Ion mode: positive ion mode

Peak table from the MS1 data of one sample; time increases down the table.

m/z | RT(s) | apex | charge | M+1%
158.004 | 423 | 3.7e1 | - | -
156.971 | 423 | 1.5e1 | - | -
139.990 | 424 | 1.4e1 | - | -
114.975 | 424 | 1.4e1 | - | -
714.008 | 425 | 5.6e1 | - | -
715.029 | 425 | 3.2e1 | - | -
330.062 | 426 | 4.3e1 | - | -
186.959 | 426 | 4.1e1 | - | -
712.157 | 427 | 7.3e1 | - | -
333.072 | 427 | 3.5e1 | - | -
384.141 | 427 | 3.4e1 | - | -
374.270 | 428 | 5.6e1 | - | -
692.318 | 428 | 4.6e1 | - | -
167.142 | 428 | 3.6e1 | - | -
1095.448 | 428 | 2.3e1 | - | -
381.154 | 429 | 1.8e1 | - | -
1097.401 | 429 | 1.7e1 | - | -
764.237 | 429 | 1.6e1 | - | -
147.118 | 429 | 1.4e1 | - | -
178.128 | 429 | 1.4e1 | - | -
301.062 | 429 | 6.1e1 | - | -
387.134 | 429 | 4.4e1 | - | -
565.283 | 429 | 1.7e1 | - | -
312.208 | 429 | 1.6e1 | - | -
111.083 | 430 | 1.4e1 | - | -
695.347 | 430 | 5.8e1 | - | -
1091.414 | 430 | 5.5e1 | 1 | 109
692.301 | 430 | 4.7e1 | - | -
594.246 | 430 | 4.4e1 | 1 | 34
265.204 | 430 | 3.3e1 | - | -
1062.464 | 430 | 3.2e1 | - | -
1094.417 | 430 | 3.1e1 | - | -
363.149 | 430 | 2.7e1 | - | -
107.089 | 430 | 2.5e1 | - | -
663.349 | 430 | 1.8e1 | - | -
117.073 | 430 | 1.6e1 | - | -
585.374 | 431 | 7.5e1 | 1 | 34
177.127 | 431 | 6.9e1 | - | -
709.329 | 431 | 6.3e1 | - | -
706.320 | 431 | 5.4e1 | - | -
133.103 | 431 | 4.6e1 | - | -
135.119 | 431 | 4.1e1 | - | -
384.132 | 431 | 3.7e1 | - | -
239.174 | 431 | 3.0e1 | - | -
386.133 | 431 | 2.7e1 | - | -
328.238 | 431 | 1.8e1 | - | -
165.129 | 431 | 1.4e1 | - | -
360.259 | 431 | 5.9e1 | - | -
558.133 | 431 | 2.5e1 | - | -
121.107 | 431 | 2.0e1 | - | -
125.101 | 431 | 2.0e1 | - | -
598.286 | 431 | 1.6e1 | - | -
131.089 | 432 | 1.4e1 | - | -
661.246 | 432 | 4.1e1 | - | -
962.334 | 433 | 2.1e1 | - | -
497.117 | 433 | 6.6e1 | - | -
297.213 | 433 | 3.3e1 | - | -
315.222 | 434 | 1.7e1 | - | -
128.954 | 435 | 5.5e1 | - | -
158.006 | 435 | 3.2e1 | - | -
102.019 | 435 | 1.6e1 | - | -
112.022 | 436 | 2.8e1 | - | -
110.022 | 436 | 2.4e1 | - | -
659.087 | 437 | 4.9e1 | - | -
171.993 | 437 | 1.4e1 | - | -
111.984 | 437 | 1.7e1 | - | -
659.098 | 438 | 3.8e1 | 1 | 47
331.073 | 438 | 2.1e1 | - | -
141.962 | 439 | 4.2e1 | - | -
128.957 | 443 | 6.4e1 | - | -
396.202 | 443 | 2.1e1 | - | -
169.977 | 443 | 2.1e1 | - | -
128.953 | 444 | 4.9e1 | - | -
115.970 | 445 | 1.7e1 | - | -
112.968 | 445 | 1.5e1 | - | -
130.011 | 446 | 2.1e1 | - | -
401.161 | 446 | 2.0e1 | - | -
113.968 | 446 | 6.4e1 | - | -
169.982 | 446 | 2.0e1 | - | -
154.987 | 446 | 1.7e1 | - | -
111.987 | 447 | 2.3e1 | - | -
100.513 | 449 | 1.9e1 | - | -
102.019 | 449 | 1.7e1 | - | -
238.062 | 449 | 3.7e1 | - | -
323.069 | 450 | 5.0e1 | - | -
128.955 | 450 | 4.5e1 | - | -
324.067 | 450 | 1.5e1 | - | -
115.967 | 450 | 1.4e1 | - | -
183.140 | 450 | 1.4e1 | - | -
510.164 | 451 | 2.2e1 | - | -
110.022 | 451 | 2.2e1 | - | -
154.992 | 452 | 1.4e1 | - | -
615.273 | 452 | 3.8e1 | - | -
123.121 | 452 | 1.5e1 | - | -
147.118 | 453 | 6.8e1 | - | -
583.296 | 453 | 2.6e1 | - | -
313.225 | 453 | 3.2e1 | - | -
613.264 | 454 | 6.7e1 | - | -
355.217 | 454 | 4.3e1 | - | -
594.236 | 454 | 1.5e1 | - | -
490.333 | 455 | 2.3e1 | - | -
257.217 | 455 | 2.9e1 | - | -
521.263 | 455 | 1.7e1 | - | -
1097.475 | 456 | 4.9e1 | - | -
1098.452 | 456 | 4.9e1 | - | -
426.154 | 456 | 3.9e1 | - | -
1102.447 | 456 | 2.4e1 | - | -
852.475 | 456 | 2.0e1 | - | -
259.198 | 456 | 4.4e1 | - | -
1100.450 | 456 | 3.3e1 | - | -
390.138 | 456 | 1.4e1 | - | -
724.324 | 456 | 1.3e1 | - | -
625.427 | 457 | 7.4e1 | - | -
607.408 | 457 | 5.1e1 | 1 | 59
699.383 | 457 | 3.7e1 | - | -
313.229 | 457 | 3.6e1 | - | -
1045.557 | 457 | 3.3e1 | - | -
107.089 | 457 | 2.2e1 | - | -
435.306 | 457 | 1.5e1 | - | -
1097.456 | 457 | 7.6e1 | 1 | 98
135.120 | 457 | 6.0e1 | - | -
167.143 | 457 | 5.1e1 | - | -
675.404 | 457 | 2.2e1 | - | -
509.361 | 457 | 1.7e1 | - | -
241.189 | 457 | 1.6e1 | - | -
567.315 | 457 | 1.5e1 | - | -
111.994 | 457 | 1.4e1 | - | -
133.102 | 458 | 5.6e1 | - | -
596.264 | 458 | 5.3e1 | - | -
362.278 | 458 | 5.3e1 | - | -
151.113 | 458 | 4.7e1 | - | -
590.418 | 458 | 1.7e1 | - | -
1096.493 | 458 | 1.6e1 | - | -
481.287 | 458 | 7.9e1 | - | -
389.148 | 458 | 4.7e1 | - | -
603.273 | 459 | 2.3e1 | - | -
521.271 | 459 | 2.2e1 | - | -
600.259 | 459 | 3.8e1 | - | -
496.186 | 460 | 2.0e1 | - | -
162.138 | 460 | 3.9e1 | - | -
186.957 | 460 | 3.6e1 | - | -
484.221 | 461 | 2.2e1 | - | -
198.156 | 461 | 1.7e1 | - | -
128.954 | 461 | 3.1e1 | - | -
119.088 | 462 | 3.2e1 | - | -
270.083 | 462 | 2.2e1 | - | -
485.216 | 463 | 4.3e1 | - | -
133.104 | 463 | 3.4e1 | - | -
268.069 | 463 | 3.1e1 | - | -
137.133 | 463 | 2.9e1 | - | -
271.077 | 463 | 6.8e1 | - | -
267.102 | 463 | 3.4e1 | - | -
454.259 | 463 | 1.8e1 | - | -
145.928 | 464 | 1.3e1 | - | -
139.987 | 465 | 1.7e1 | - | -
112.021 | 466 | 3.4e1 | - | -
158.002 | 466 | 2.5e1 | - | -
130.971 | 466 | 5.6e1 | - | -
102.014 | 466 | 2.0e1 | - | -
130.013 | 469 | 1.7e1 | - | -
293.197 | 469 | 1.6e1 | - | -
275.196 | 469 | 1.4e1 | - | -
139.988 | 470 | 1.7e1 | - | -
141.963 | 471 | 4.8e1 | - | -
257.092 | 472 | 1.5e1 | - | -
186.953 | 473 | 4.4e1 | - | -
115.970 | 474 | 2.0e1 | - | -
640.196 | 474 | 3.3e1 | - | -
110.022 | 474 | 2.3e1 | - | -
273.218 | 474 | 2.1e1 | - | -
576.155 | 474 | 1.5e1 | - | -
643.207 | 475 | 1.6e1 | - | -
284.240 | 475 | 1.6e1 | - | -
112.020 | 476 | 5.0e1 | - | -
636.193 | 476 | 3.7e1 | - | -
156.965 | 476 | 1.4e1 | - | -
111.521 | 476 | 1.4e1 | - | -
617.198 | 476 | 2.1e1 | - | -
100.514 | 476 | 1.9e1 | - | -
679.213 | 477 | 3.2e1 | - | -
603.316 | 477 | 3.1e1 | - | -
641.206 | 477 | 2.8e1 | - | -
569.278 | 477 | 2.5e1 | - | -
311.106 | 477 | 1.8e1 | - | -
680.214 | 478 | 4.2e1 | - | -
682.227 | 478 | 3.2e1 | - | -
127.045 | 478 | 1.7e1 | - | -
115.967 | 478 | 1.6e1 | - | -
283.237 | 478 | 7.7e1 | - | -
130.013 | 478 | 2.1e1 | - | -
169.974 | 478 | 1.5e1 | - | -
186.956 | 479 | 5.1e1 | - | -
249.053 | 479 | 2.1e1 | - | -
1186.587 | 479 | 1.5e1 | - | -
566.270 | 479 | 1.9e1 | - | -
128.953 | 480 | 4.3e1 | - | -
485.256 | 480 | 4.0e1 | - | -
636.181 | 480 | 3.7e1 | - | -
529.250 | 480 | 2.9e1 | 1 | 28
511.230 | 480 | 2.8e1 | - | -
